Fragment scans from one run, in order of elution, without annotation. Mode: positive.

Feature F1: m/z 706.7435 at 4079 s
	184.1310 / 17
	580.3331 / 4
	590.6776 / 4
	643.7817 / 4
	646.8120 / 5
	648.7717 / 8
	650.6829 / 3
	660.7869 / 3
	661.8176 / 5
	670.7553 / 7
	671.7996 / 5
	674.7140 / 5
	688.1539 / 5
	688.7960 / 100
	689.7639 / 44

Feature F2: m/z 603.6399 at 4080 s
	151.1271 / 2
	179.1729 / 2
	193.2253 / 1
	247.2188 / 2
	265.2375 / 9
	309.2222 / 1
	321.2775 / 3
	337.3223 / 1
	351.3537 / 2
	393.3857 / 2
	407.4215 / 1
	435.3734 / 3
	477.4071 / 3
	505.5744 / 1
	519.5460 / 3
	529.6752 / 2
	533.6064 / 1
	543.5950 / 1
	545.5916 / 4
	547.6194 / 2
	561.6013 / 3
	567.5758 / 3
	584.6558 / 3
	585.6360 / 37
	586.6470 / 3
	603.6335 / 100

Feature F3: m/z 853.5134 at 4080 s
	109.1010 / 5
	123.1165 / 4
	124.9992 / 4
	146.9812 / 4
	184.0729 / 100
	185.0768 / 11
	479.4841 / 3
	794.6079 / 3
	795.7913 / 15
	835.8278 / 4

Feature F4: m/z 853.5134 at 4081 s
	479.5285 / 67
	793.7659 / 6
	794.7902 / 10
	795.8734 / 9
	834.8445 / 11
	836.3586 / 100

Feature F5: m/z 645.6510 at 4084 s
	95.0850 / 63
	97.1007 / 58
	107.0854 / 11
	109.1008 / 100
	111.1164 / 53
	113.0592 / 23
	121.1009 / 21
	123.1165 / 94
	125.0953 / 11
	125.1322 / 19
	135.1162 / 13
	137.0957 / 13
	137.1322 / 74
	141.0907 / 11
	149.1322 / 17
	151.1114 / 14
	151.1478 / 57
	155.1066 / 27
	163.1484 / 18
	165.1633 / 30
	179.1430 / 12
	179.1785 / 17
	183.1376 / 19
	189.1632 / 11
	193.1949 / 11
	587.6077 / 13
	603.6417 / 12
	627.6426 / 29

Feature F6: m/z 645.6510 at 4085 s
	295.3233 / 3
	309.2302 / 4
	323.3307 / 4
	337.3400 / 4
	351.3651 / 4
	365.4009 / 6
	379.4134 / 5
	389.4129 / 4
	393.4458 / 7
	407.4716 / 6
	435.4619 / 8
	449.4861 / 7
	463.5022 / 7
	477.5434 / 8
	491.5671 / 8
	519.5957 / 9
	529.6135 / 4
	533.5906 / 7
	543.6210 / 5
	547.5746 / 7
	561.5909 / 9
	575.6212 / 5
	587.6644 / 8
	589.6755 / 6
	599.7958 / 3
	609.7087 / 11
	627.7174 / 100
	628.6690 / 4

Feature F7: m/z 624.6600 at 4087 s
	267.2689 / 33
	268.3093 / 36
	300.3538 / 18
	323.3845 / 44
	324.3773 / 56
	325.3398 / 11
	352.4311 / 28
	494.7052 / 9
	508.6788 / 9
	522.6225 / 16
	536.6104 / 20
	550.6164 / 14
	588.7742 / 8
	589.7975 / 20
	605.6829 / 20
	606.7363 / 100
	607.7154 / 41

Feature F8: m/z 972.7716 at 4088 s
	353.2713 / 11
	355.2437 / 14
	381.2804 / 9
	383.2181 / 19
	399.2131 / 12
	411.3536 / 7
	415.2453 / 6
	437.3643 / 14
	438.4077 / 8
	439.3896 / 38
	465.3625 / 13
	467.3749 / 100
	483.3783 / 25
	495.3871 / 12
	511.4368 / 7
	557.4224 / 7
	609.5084 / 19
	637.5640 / 10
	671.6148 / 5
	672.6581 / 5
	770.6651 / 13
	796.7027 / 12
	814.7126 / 21
	830.6195 / 13
	858.7515 / 6
	912.9896 / 6
	938.9354 / 13
	954.9805 / 23

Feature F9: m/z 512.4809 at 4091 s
	511.8643 / 12
	512.5909 / 100

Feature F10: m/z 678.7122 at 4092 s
	352.3933 / 3
	353.3970 / 1
	356.3882 / 1
	366.3729 / 3
	367.3760 / 1
	660.7019 / 2
	661.7045 / 2
	662.7179 / 1
	678.7114 / 100

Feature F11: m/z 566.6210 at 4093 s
	267.2676 / 9
	272.2945 / 3
	282.3149 / 36
	298.3103 / 5
	300.3253 / 100
	310.3461 / 4
	328.3565 / 3
	356.3879 / 4
	566.6268 / 80

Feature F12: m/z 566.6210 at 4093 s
	153.1476 / 3
	267.2723 / 7
	282.3372 / 20
	298.3186 / 4
	300.3463 / 75
	310.3658 / 3
	328.3615 / 4
	356.3884 / 4
	548.0886 / 6
	548.8336 / 23
	549.6032 / 100

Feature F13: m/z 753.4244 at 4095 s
	379.3442 / 5
	641.6315 / 10
	695.8647 / 4
	696.7993 / 31
	697.6776 / 100
	698.2866 / 4
	734.9340 / 4
	735.8376 / 4

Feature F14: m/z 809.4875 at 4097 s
	339.9950 / 18
	417.4054 / 49
	435.4254 / 100
	791.2486 / 4
	792.3488 / 21

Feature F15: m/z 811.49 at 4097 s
	184.1372 / 11
	340.0875 / 21
	341.0247 / 8
	341.9565 / 15
	417.4517 / 53
	418.4657 / 41
	419.4854 / 44
	435.4644 / 100
	436.5024 / 77
	437.5014 / 98
	751.4965 / 6
	752.7016 / 3
	753.9120 / 5
	754.7216 / 4
	755.7426 / 4
	792.2254 / 6
	792.8925 / 14
	793.7532 / 49
	794.5051 / 45

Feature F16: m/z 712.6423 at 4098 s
	439.4489 / 52
	467.4903 / 90
	495.4995 / 100
	523.5358 / 7
	694.7743 / 3

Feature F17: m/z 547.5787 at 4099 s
	123.1045 / 7
	125.1089 / 6
	137.1589 / 6
	151.1377 / 16
	153.1740 / 5
	165.1056 / 7
	179.1499 / 8
	193.1553 / 18
	279.2935 / 4
	292.3428 / 6
	306.3529 / 15
	307.3441 / 8
	308.3793 / 6
	309.2905 / 10
	323.3559 / 7
	337.4035 / 7
	361.3260 / 6
	365.4280 / 8
	379.4325 / 8
	407.4964 / 10
	449.4890 / 8
	463.5374 / 12
	477.5438 / 11
	517.6588 / 4
	520.7233 / 6
	528.6124 / 4
	529.6096 / 100
	530.6035 / 46

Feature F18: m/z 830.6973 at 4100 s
	184.0300 / 100
	689.7320 / 7
	770.8671 / 3
	811.9188 / 5
	812.8713 / 22

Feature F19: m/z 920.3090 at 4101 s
	147.0653 / 13
	149.0445 / 44
	167.0549 / 5
	184.0729 / 8
	207.0319 / 23
	209.0112 / 4
	221.0839 / 100
	225.0425 / 63
	239.0944 / 30
	281.0504 / 41
	285.0089 / 3
	295.1023 / 21
	299.0611 / 30
	341.0176 / 3
	355.0694 / 12
	369.1212 / 7

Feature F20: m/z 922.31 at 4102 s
	147.0652 / 19
	149.0445 / 60
	151.0411 / 6
	167.0549 / 6
	184.0729 / 20
	207.0320 / 24
	208.0317 / 6
	209.0112 / 5
	221.0838 / 100
	222.0841 / 26
	223.0805 / 18
	225.0425 / 68
	226.0425 / 16
	227.0389 / 13
	239.0944 / 33
	240.0947 / 7
	241.0914 / 7
	281.0505 / 35
	282.0506 / 13
	283.0479 / 11
	295.1022 / 21
	296.1033 / 6
	299.0610 / 23
	300.0612 / 9
	301.0581 / 7
	355.0694 / 9
	357.0654 / 5
	369.1211 / 5

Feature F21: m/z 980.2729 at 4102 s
	147.0653 / 20
	149.0445 / 66
	167.0551 / 9
	207.0320 / 17
	209.0111 / 4
	221.0838 / 81
	225.0424 / 51
	239.0943 / 27
	266.9979 / 16
	281.0504 / 100
	285.0089 / 27
	295.1022 / 4
	299.0610 / 69
	324.9862 / 4
	326.9648 / 11
	341.0169 / 88
	344.9757 / 14
	355.0691 / 83
	359.0276 / 67
	400.9839 / 17
	415.0357 / 44
	418.9960 / 5
	429.0875 / 22
	475.0025 / 8

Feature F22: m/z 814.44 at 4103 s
	184.0679 / 69
	259.1285 / 6
	339.2981 / 8
	364.3116 / 9
	392.3138 / 18
	423.3718 / 5
	437.5297 / 5
	474.3388 / 9
	475.3216 / 11
	476.4375 / 36
	502.3825 / 32
	521.5161 / 64
	543.5420 / 32
	547.5922 / 6
	549.5562 / 7
	569.4980 / 28
	586.7354 / 5
	629.6099 / 79
	673.7531 / 12
	753.7632 / 6
	754.8026 / 7
	755.8804 / 5
	769.7584 / 7
	778.8546 / 6
	779.7720 / 8
	795.8342 / 90
	796.8065 / 98
	797.7367 / 100

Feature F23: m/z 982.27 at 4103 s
	147.0653 / 27
	149.0444 / 100
	207.0313 / 23
	221.0837 / 77
	222.0847 / 17
	223.0800 / 17
	225.0426 / 74
	226.0418 / 13
	239.0944 / 26
	266.9980 / 24
	281.0504 / 89
	282.0507 / 27
	283.0485 / 23
	285.0090 / 43
	299.0608 / 65
	300.0616 / 16
	301.0601 / 16
	326.9613 / 17
	341.0164 / 63
	342.0173 / 30
	343.0156 / 30
	344.9746 / 25
	355.0696 / 23
	359.0275 / 49
	360.0273 / 18
	361.0262 / 23
	400.9838 / 16
	415.0364 / 16

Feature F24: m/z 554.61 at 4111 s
	296.7988 / 17
	297.8635 / 33
	535.4614 / 8
	536.2137 / 100

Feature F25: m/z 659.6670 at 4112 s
	225.1874 / 5
	253.2075 / 5
	267.3331 / 6
	281.2973 / 6
	309.3205 / 8
	323.2877 / 7
	337.3469 / 7
	351.3620 / 8
	365.4127 / 7
	379.4567 / 6
	421.4455 / 6
	435.4601 / 6
	449.5179 / 6
	463.4889 / 6
	477.5131 / 6
	491.4935 / 7
	505.5812 / 5
	519.5871 / 7
	533.6128 / 6
	547.5398 / 7
	561.6346 / 5
	575.6440 / 6
	589.7263 / 6
	601.6889 / 7
	603.6935 / 8
	613.7146 / 5
	623.7723 / 10
	641.7697 / 100

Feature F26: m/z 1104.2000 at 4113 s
	526.6343 / 8
	552.7458 / 100
	584.5298 / 14
	792.6985 / 27
	804.9460 / 3
	826.8167 / 4
	885.7220 / 11
	1065.0399 / 5
	1071.2380 / 20
	1078.9502 / 30
	1088.2285 / 61
	1089.1565 / 64

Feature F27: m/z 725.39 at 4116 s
	340.0101 / 6
	351.3890 / 23
	362.2805 / 4
	364.3439 / 12
	365.3013 / 7
	667.7692 / 3
	669.5947 / 8
	688.8240 / 7
	689.7886 / 6
	706.8221 / 100
	707.7979 / 91
	708.4868 / 14

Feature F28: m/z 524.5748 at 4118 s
	356.4095 / 20
	506.5937 / 100
	507.5981 / 53

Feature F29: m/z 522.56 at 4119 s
	504.5226 / 100

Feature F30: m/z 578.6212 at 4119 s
	95.0850 / 1
	97.1007 / 1
	109.1008 / 1
	123.1163 / 1
	256.2631 / 3
	270.2785 / 7
	284.2943 / 4
	294.3145 / 1
	296.3298 / 1
	298.3096 / 1
	308.3313 / 1
	312.3255 / 4
	324.3612 / 1
	326.3412 / 14
	327.3446 / 1
	340.3568 / 4
	560.6127 / 1
	578.6221 / 100

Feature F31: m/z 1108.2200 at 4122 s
	296.3305 / 5
	297.3340 / 7
	298.3374 / 4
	552.6072 / 16
	553.6103 / 67
	554.6133 / 100
	555.6162 / 71
	556.6188 / 20

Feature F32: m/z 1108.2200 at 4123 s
	552.9354 / 23
	553.9344 / 100
	554.6850 / 85
	555.4866 / 59
	556.5906 / 13

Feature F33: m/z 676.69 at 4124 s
	321.3172 / 7
	618.6644 / 3
	620.6289 / 5
	640.7042 / 5
	641.6750 / 17
	644.7586 / 6
	648.7467 / 6
	658.7457 / 70
	659.7352 / 100

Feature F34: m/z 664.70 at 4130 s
	324.3477 / 3
	340.3382 / 8
	436.3690 / 4
	552.4420 / 4
	590.6964 / 3
	607.6122 / 6
	608.4541 / 40
	611.7720 / 11
	629.6500 / 100
	630.6976 / 4
	646.7480 / 37
	647.7125 / 34

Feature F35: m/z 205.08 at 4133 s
	103.1147 / 91
	135.0808 / 100
	138.8780 / 75
	165.2001 / 76
	174.9190 / 76

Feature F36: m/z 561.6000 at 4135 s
	123.1025 / 9
	137.1267 / 9
	151.1106 / 10
	165.1656 / 15
	179.1877 / 6
	193.2366 / 8
	207.2638 / 7
	239.1972 / 5
	253.2795 / 5
	267.2818 / 4
	281.2360 / 7
	291.3604 / 5
	295.3148 / 9
	309.3815 / 8
	323.3255 / 11
	337.3044 / 14
	355.4373 / 6
	365.3218 / 12
	379.3743 / 14
	393.4372 / 16
	407.3922 / 14
	421.4781 / 14
	463.5234 / 13
	477.5399 / 16
	491.5998 / 13
	525.5314 / 5
	543.6141 / 100
	544.5770 / 7

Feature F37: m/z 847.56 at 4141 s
	184.0231 / 8
	322.0673 / 18
	473.5027 / 65
	490.3822 / 6
	491.5101 / 100
	591.7102 / 3
	661.5668 / 6
	662.6443 / 25
	786.8376 / 7
	787.8614 / 4
	791.8860 / 6
	812.9427 / 3
	828.8965 / 17
	829.8882 / 34
	830.6560 / 18

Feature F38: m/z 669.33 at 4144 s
	552.6769 / 100
	652.0566 / 6

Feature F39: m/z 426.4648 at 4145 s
	338.3776 / 88
	339.3853 / 6
	340.3932 / 8
	356.3882 / 65
	382.4406 / 3
	426.4660 / 100

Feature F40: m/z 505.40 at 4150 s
	109.1312 / 7
	139.1405 / 4
	179.2251 / 8
	180.9051 / 4
	193.1129 / 5
	221.2375 / 4
	237.2407 / 3
	267.3027 / 3
	281.1176 / 7
	283.1510 / 6
	295.3443 / 4
	337.3094 / 4
	361.4453 / 4
	403.4863 / 7
	417.2751 / 7
	421.3907 / 4
	445.4427 / 3
	446.6826 / 6
	447.4854 / 5
	469.5449 / 9
	486.5897 / 8
	487.5442 / 100
	488.5599 / 17

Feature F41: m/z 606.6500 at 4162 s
	282.2852 / 15
	284.3565 / 17
	300.3706 / 84
	356.4181 / 100
	522.5781 / 12
	548.6161 / 14
	574.6967 / 11
	588.7095 / 92
	589.6727 / 56

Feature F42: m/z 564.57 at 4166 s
	282.3152 / 7
	298.3098 / 100
	299.3130 / 7
	326.3414 / 11

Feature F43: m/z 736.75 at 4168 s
	267.2061 / 11
	271.1589 / 10
	281.2691 / 10
	285.2508 / 15
	299.2461 / 13
	309.3159 / 12
	313.3206 / 12
	327.2116 / 14
	337.3144 / 15
	341.1954 / 14
	355.2292 / 17
	365.3623 / 10
	369.4138 / 12
	379.3621 / 10
	383.3962 / 16
	397.2550 / 16
	411.4509 / 10
	425.4855 / 11
	439.3206 / 10
	453.5232 / 10
	673.2010 / 12
	673.8329 / 100
	681.6534 / 16
	700.8088 / 12
	701.7222 / 47
	704.7535 / 14
	718.7958 / 80
	719.7290 / 97

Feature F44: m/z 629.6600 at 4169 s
	149.1864 / 3
	167.1530 / 7
	179.1584 / 3
	191.1943 / 7
	341.3925 / 5
	363.4175 / 3
	377.3528 / 5
	517.4474 / 7
	518.4913 / 4
	571.6447 / 10
	573.6761 / 3
	598.8187 / 4
	611.6874 / 100
	612.6859 / 13

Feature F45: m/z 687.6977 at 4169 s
	93.0695 / 9
	95.0850 / 71
	97.1006 / 42
	107.0851 / 16
	109.1008 / 100
	111.1164 / 31
	113.0593 / 18
	121.1007 / 20
	123.0802 / 15
	123.1165 / 88
	125.0958 / 9
	125.1320 / 12
	135.1165 / 17
	137.0957 / 15
	137.1322 / 58
	141.0908 / 12
	149.1322 / 14
	151.1478 / 32
	155.1061 / 13
	161.1319 / 10
	163.1478 / 11
	165.1271 / 13
	165.1634 / 20
	175.1476 / 9
	179.1428 / 9
	179.1789 / 11
	183.1371 / 10
	189.1634 / 10

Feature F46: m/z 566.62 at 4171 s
	282.3398 / 14
	300.3623 / 100
	327.3791 / 9
	328.3896 / 6
	370.4244 / 10
	536.6811 / 6
	548.6790 / 40
	549.6672 / 31

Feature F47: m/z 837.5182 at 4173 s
	340.0771 / 15
	445.4921 / 50
	463.4543 / 100
	780.5742 / 4
	819.0255 / 5
	819.9846 / 13
	820.6457 / 13

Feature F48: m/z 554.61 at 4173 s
	296.3308 / 25
	297.3342 / 33
	298.3374 / 5
	300.3256 / 3
	301.3289 / 4
	535.6000 / 20
	536.6037 / 6
	554.6134 / 100

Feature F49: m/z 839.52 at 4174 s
	184.1128 / 7
	340.0874 / 20
	341.0984 / 9
	342.0221 / 10
	445.4979 / 58
	446.5342 / 34
	447.4985 / 56
	462.8580 / 8
	463.4954 / 88
	464.4706 / 67
	629.6293 / 14
	630.5925 / 11
	653.8689 / 8
	654.6523 / 35
	727.6511 / 7
	762.6909 / 40
	765.8397 / 6
	779.9316 / 14
	782.0355 / 7
	782.8218 / 12
	783.7784 / 7
	792.5834 / 72
	793.8525 / 12
	806.7789 / 6
	808.0007 / 6
	820.9342 / 35
	821.9033 / 100
	822.5948 / 56

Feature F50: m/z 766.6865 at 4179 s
	465.4392 / 3
	467.4402 / 52
	493.4797 / 38
	495.4713 / 100
	507.4238 / 6
	509.5004 / 10
	521.4990 / 93
	523.5116 / 31
	549.5093 / 32
	577.5640 / 18
	605.6511 / 4
	748.8254 / 5
	749.7416 / 18

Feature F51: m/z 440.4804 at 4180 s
	244.2830 / 21
	312.3797 / 18
	328.3936 / 52
	384.4633 / 8
	440.4865 / 100

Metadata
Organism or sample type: Homo sapiens
Instrument: LTQ Orbitrap Velos
Preparation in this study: MPLEx chloroform/methanol extraction, lipid (organic) phase analysed by LC-MS/MS on LTQ Orbitrap Velos, HSS T3 column, positive mode.
This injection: treatment: mock infection; method: lipidomics, positive mode, HSS T3 column, LTQ Orbitrap Velos; material: primary human microvascular endothelial cells; extract: MPLEx chloroform phase (lipids); time: 48 h
Project: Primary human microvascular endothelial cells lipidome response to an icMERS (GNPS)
